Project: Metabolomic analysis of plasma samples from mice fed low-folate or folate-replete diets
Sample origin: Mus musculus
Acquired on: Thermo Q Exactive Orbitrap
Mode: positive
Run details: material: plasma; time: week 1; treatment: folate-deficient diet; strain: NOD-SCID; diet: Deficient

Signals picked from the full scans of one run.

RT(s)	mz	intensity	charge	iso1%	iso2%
696	776.454	5.0e5	-	-	-
696	754.198	4.8e5	-	-	-
696	735.877	2.9e5	-	-	-
697	627.533	3.2e5	-	-	-
697	524.371	3.2e5	-	-	-
697	873.513	2.3e5	-	-	-
698	798.813	3.9e5	-	-	-
698	755.495	2.8e5	-	-	-
698	617.178	2.2e5	-	-	-
699	277.103	4.8e5	-	-	-
701	847.195	3.0e5	-	-	-
701	147.113	2.0e5	-	-	-
702	776.512	6.6e5	-	-	-
702	298.137	2.5e5	-	-	-
703	383.217	2.9e5	-	-	-
704	800.614	2.1e5	-	-	-
704	125.000	1.5e5	-	-	-
705	87.399	4.4e5	-	-	-
705	138.055	3.2e5	-	-	-
705	152.128	2.4e5	-	-	-
705	329.005	1.7e5	-	-	-
707	496.340	1.7e5	-	-	-
707	103.955	1.5e5	-	-	-
708	262.139	4.8e5	-	-	-
708	822.131	4.4e5	-	-	-
708	820.143	3.0e5	-	-	-
708	308.090	1.8e5	-	-	-
709	735.720	2.6e5	-	-	-
709	131.107	2.0e5	-	-	-
710	798.697	5.4e5	-	-	-
710	755.550	3.8e5	-	-	-
710	735.694	2.6e5	-	-	-
710	905.591	1.8e5	-	-	-
710	220.925	1.5e5	-	-	-
711	755.715	4.0e5	-	-	-
712	755.631	6.0e5	-	-	-
715	847.041	3.0e5	-	-	-
715	780.550	2.9e5	-	-	-
715	290.087	2.8e5	-	-	-
715	822.100	2.2e5	-	-	-
716	776.510	5.4e5	-	-	-
716	673.229	4.4e5	-	-	-
716	815.632	2.4e5	-	-	-
717	735.775	4.0e5	-	-	-
717	128.953	1.7e5	-	-	-
722	309.165	1.7e5	-	-	-
723	776.538	5.5e5	-	-	-
723	147.113	5.2e5	-	-	-
723	307.083	4.8e5	-	-	-
723	201.984	3.5e5	-	-	-
723	822.128	2.6e5	-	-	-
724	873.669	4.4e5	-	-	-
724	87.399	4.1e5	-	-	-
724	635.140	3.5e5	-	-	-
724	641.148	3.5e5	-	-	-
724	129.102	2.0e5	-	-	-
725	310.087	5.0e5	-	-	-
727	157.170	1.8e5	-	-	-
727	496.339	1.8e5	-	-	-
727	165.113	1.8e5	-	-	-
728	369.351	3.0e5	-	-	-
728	130.050	1.8e5	-	-	-
728	212.106	1.7e5	-	-	-
730	755.657	4.8e5	-	-	-
730	716.986	3.9e5	-	-	-
731	250.051	3.5e5	-	-	-
731	735.571	3.1e5	-	-	-
731	799.667	2.5e5	-	-	-
731	755.197	2.1e5	-	-	-
733	175.144	2.8e5	-	-	-
735	755.769	5.5e5	-	-	-
735	776.369	2.3e5	-	-	-
735	164.920	1.9e5	-	-	-
735	820.994	1.9e5	-	-	-
736	755.633	3.9e5	-	-	-
736	773.185	1.6e5	-	-	-
737	262.888	2.9e5	-	-	-
739	754.120	1.3e5	-	-	-
740	814.686	4.8e5	-	-	-
740	176.961	4.1e5	-	-	-
740	214.099	3.0e5	-	-	-
740	194.085	2.4e5	-	-	-
740	838.560	1.7e5	-	-	-
741	811.663	4.4e5	1	66	-
741	137.983	3.1e5	-	-	-
741	212.087	2.6e5	-	-	-
741	83.060	2.4e5	-	-	-
741	837.614	2.0e5	-	-	-
741	84.396	1.4e5	-	-	-
742	235.913	3.8e5	-	-	-
742	133.028	2.9e5	-	-	-
742	864.575	2.3e5	-	-	-
742	103.955	2.1e5	-	-	-
742	248.021	2.0e5	-	-	-
742	213.094	2.0e5	-	-	-
742	815.632	1.9e5	-	-	-
743	142.939	4.7e5	-	-	-
743	212.085	2.6e5	-	-	-
744	799.667	2.8e5	-	-	-
746	813.681	8.4e5	-	-	-
746	210.061	4.7e5	-	-	-
746	763.595	2.7e5	-	-	-
747	212.105	2.8e5	-	-	-
747	155.107	1.7e5	-	-	-
747	125.000	1.6e5	-	-	-
747	838.628	1.4e5	-	-	-
747	144.066	1.3e5	-	-	-
748	87.399	4.6e5	-	-	-
748	822.278	3.5e5	-	-	-
748	785.649	2.8e5	-	-	-
748	308.090	1.9e5	-	-	-
748	202.180	1.5e5	-	-	-
749	787.664	2.9e5	-	-	-
750	256.030	4.5e5	-	-	-
750	161.079	3.2e5	-	-	-
750	177.102	3.0e5	-	-	-
750	297.056	2.9e5	-	-	-
750	798.696	2.5e5	-	-	-
750	274.040	1.7e5	-	-	-
751	735.803	4.6e5	-	-	-
751	755.605	3.1e5	-	-	-
753	846.920	3.0e5	-	-	-
753	168.069	2.2e5	-	-	-
755	236.998	4.4e5	-	-	-
755	344.185	4.0e5	-	-	-
755	155.079	2.9e5	-	-	-
756	776.653	3.6e5	-	-	-
757	70.065	3.3e5	-	-	-
757	402.226	1.9e5	-	-	-
757	772.581	1.8e5	-	-	-
758	228.196	2.8e5	-	-	-
758	776.568	2.7e5	-	-	-
758	121.966	1.9e5	-	-	-
758	145.986	1.3e5	-	-	-
760	95.060	4.2e5	-	-	-
760	735.619	2.6e5	-	-	-
761	931.811	1.6e5	-	-	-
761	241.031	1.5e5	-	-	-
762	276.195	2.7e5	-	-	-
762	215.094	1.5e5	-	-	-
763	158.154	1.5e5	-	-	-
764	112.087	3.5e5	-	-	-
764	832.583	2.1e5	-	-	-
764	815.691	1.7e5	-	-	-
765	776.759	1.6e5	-	-	-
765	168.138	1.3e5	-	-	-
767	165.088	2.7e5	-	-	-
768	780.550	2.3e5	-	-	-
768	313.175	1.3e5	-	-	-
769	815.633	1.6e5	-	-	-
769	627.534	1.3e5	-	-	-
769	189.113	1.2e5	-	-	-
770	798.839	2.3e5	-	-	-
770	152.047	1.8e5	-	-	-
770	188.139	1.2e5	-	-	-
771	822.226	1.5e5	-	-	-
773	248.170	2.8e5	-	-	-
773	126.103	1.8e5	-	-	-
773	144.102	1.5e5	-	-	-
773	822.276	1.4e5	-	-	-
773	109.101	1.1e5	-	-	-
774	104.071	2.8e5	-	-	-
774	755.739	1.8e5	-	-	-
774	100.076	1.3e5	-	-	-
774	145.985	1.2e5	-	-	-
775	130.086	1.0e6	-	-	-
775	735.827	2.7e5	-	-	-
775	755.120	2.7e5	-	-	-
775	798.758	2.7e5	-	-	-
775	372.216	2.2e5	-	-	-
775	172.116	1.1e5	-	-	-
776	123.040	2.2e5	-	-	-
776	212.106	2.0e5	-	-	-
776	212.087	1.8e5	-	-	-
776	755.633	1.3e5	-	-	-
776	837.615	1.1e5	-	-	-
777	166.097	2.0e5	-	-	-
777	803.349	1.9e5	-	-	-
777	110.071	1.2e5	-	-	-
777	163.133	1.1e5	-	-	-
780	847.009	1.5e5	-	-	-
780	109.101	1.0e5	-	-	-
781	250.051	4.6e5	-	-	-
781	798.725	2.0e5	-	-	-
781	963.772	1.8e5	-	-	-
781	193.134	1.4e5	-	-	-
785	312.177	1.6e5	-	-	-
785	776.594	1.5e5	-	-	-
785	123.055	1.4e5	-	-	-
785	735.574	1.4e5	-	-	-
785	815.693	1.3e5	-	-	-
785	744.727	1.2e5	-	-	-
785	391.960	1.1e5	-	-	-
786	220.925	1.5e5	-	-	-
786	833.588	1.1e5	-	-	-
786	781.556	1.1e5	-	-	-
786	123.964	9.4e4	-	-	-
786	175.119	8.4e4	-	-	-
786	125.000	7.8e4	-	-	-
787	164.930	1.3e5	-	-	-
